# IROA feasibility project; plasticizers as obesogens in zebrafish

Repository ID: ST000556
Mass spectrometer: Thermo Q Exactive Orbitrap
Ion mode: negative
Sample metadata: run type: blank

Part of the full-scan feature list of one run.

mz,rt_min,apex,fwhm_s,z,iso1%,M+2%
89.024,2.18,2.3e4,2,-,-,-
116.035,2.18,8.7e3,8,-,-,-
92.007,2.19,6.7e4,77,-,-,-
308.915,2.19,1.9e4,5,-,-,-
146.966,2.20,8.8e3,2,-,-,-
229.963,2.21,1.7e4,2,-,-,-
127.999,2.21,9.5e3,4,-,-,-
180.900,2.21,1.4e4,2,-,-,-
111.020,2.21,1.4e4,12,-,-,-
286.934,2.22,1.7e4,2,-,-,-
100.988,2.22,5.5e4,1,-,-,-
178.884,2.23,8.4e3,6,-,-,-
99.020,2.23,8.9e3,34,-,-,-
117.019,2.24,1.9e4,1,-,-,-
120.002,2.24,2.0e4,2,-,-,-
536.897,2.24,1.8e4,1,-,-,-
198.894,2.24,1.8e4,5,-,-,-
256.902,2.25,2.0e4,1,-,-,-
231.932,2.25,1.5e4,2,-,-,-
203.983,2.25,8.4e3,2,-,-,-
112.989,2.25,1.9e4,4,-,-,-
330.923,2.26,1.7e4,2,-,-,-
320.886,2.26,1.1e4,3,-,-,-
174.964,2.27,8.9e3,2,-,-,-
258.971,2.27,1.5e4,2,-,-,-
115.015,2.27,1.9e4,4,-,-,-
140.981,2.27,1.0e4,3,-,-,-
128.959,2.28,1.3e4,3,-,-,-
160.842,2.28,1.4e4,1,-,-,-
316.947,2.28,8.5e3,10,-,-,-
136.932,2.29,1.7e4,1,-,-,-
94.980,2.30,1.3e4,3,-,-,-
162.839,2.31,1.4e4,5,-,-,-
154.974,2.31,1.2e4,3,-,-,-
178.884,2.32,1.5e4,5,-,-,-
246.944,2.32,2.7e4,5,-,-,-
101.007,2.33,1.8e4,2,-,-,-
313.946,2.33,1.6e4,2,-,-,-
227.900,2.33,8.4e3,4,-,-,-
89.076,2.33,6.7e4,2,-,-,-
100.988,2.33,6.4e4,1,-,-,-
116.986,2.33,4.1e4,2,-,-,-
94.980,2.33,1.6e4,2,-,-,-
229.915,2.33,1.6e4,5,-,-,-
103.999,2.33,9.0e3,9,-,-,-
299.859,2.33,1.8e4,2,-,-,-
102.949,2.33,1.5e4,6,-,-,-
220.949,2.33,1.2e4,5,-,-,-
144.945,2.34,2.2e4,2,-,-,-
231.955,2.35,1.5e4,3,-,-,-
111.020,2.35,1.8e4,2,-,-,-
113.035,2.35,1.3e4,4,-,-,-
120.002,2.35,1.8e4,2,-,-,-
112.004,2.36,1.5e4,3,-,-,-
117.115,2.36,1.4e4,1,-,-,-
238.878,2.36,2.2e4,3,-,-,-
100.988,2.36,6.3e4,3,-,-,-
162.988,2.36,1.8e4,2,-,-,-
219.893,2.37,2.0e4,1,-,-,-
170.921,2.37,1.5e4,2,-,-,-
310.917,2.37,1.4e4,2,-,-,-
231.978,2.37,1.9e4,2,-,-,-
154.946,2.38,9.5e3,7,-,-,-
196.941,2.38,1.7e4,1,-,-,-
180.900,2.39,1.4e4,2,-,-,-
146.966,2.39,9.2e3,5,-,-,-
530.879,2.39,2.8e4,4,-,-,-
118.966,2.39,8.9e3,19,-,-,-
178.977,2.39,2.7e4,60,-,-,-
113.035,2.39,1.3e4,4,-,-,-
208.938,2.40,9.3e3,4,-,-,-
274.965,2.40,9.2e3,1,-,-,-
100.988,2.41,6.7e4,4,-,-,-
89.077,2.41,5.1e4,3,-,-,-
318.829,2.42,1.4e4,2,-,-,-
114.984,2.42,8.4e3,4,-,-,-
127.999,2.43,8.8e3,10,-,-,-
180.999,2.43,1.9e4,2,-,-,-
222.947,2.44,2.8e4,8,-,-,-
308.930,2.44,1.7e4,2,-,-,-
419.906,2.44,1.5e4,4,-,-,-
298.916,2.44,2.4e4,1,-,-,-
246.971,2.44,2.3e4,2,-,-,-
82.971,2.44,2.1e4,1,-,-,-
111.020,2.44,8.8e3,2,-,-,-
524.862,2.45,1.5e4,2,-,-,-
90.980,2.45,1.3e4,6,-,-,-
446.900,2.46,1.9e4,1,-,-,-
208.938,2.46,9.5e3,2,-,-,-
111.020,2.47,1.6e4,3,-,-,-
91.026,2.47,1.4e4,2,-,-,-
310.917,2.47,1.3e4,6,-,-,-
117.016,2.47,9.3e3,6,-,-,-
286.934,2.48,2.3e4,2,-,-,-
434.869,2.48,1.5e4,1,-,-,-
524.863,2.48,8.4e3,5,-,-,-
92.007,2.49,6.4e4,4,-,-,-
221.941,2.49,2.7e4,8,-,-,-
231.955,2.49,1.4e4,2,-,-,-
254.884,2.49,1.3e4,2,-,-,-
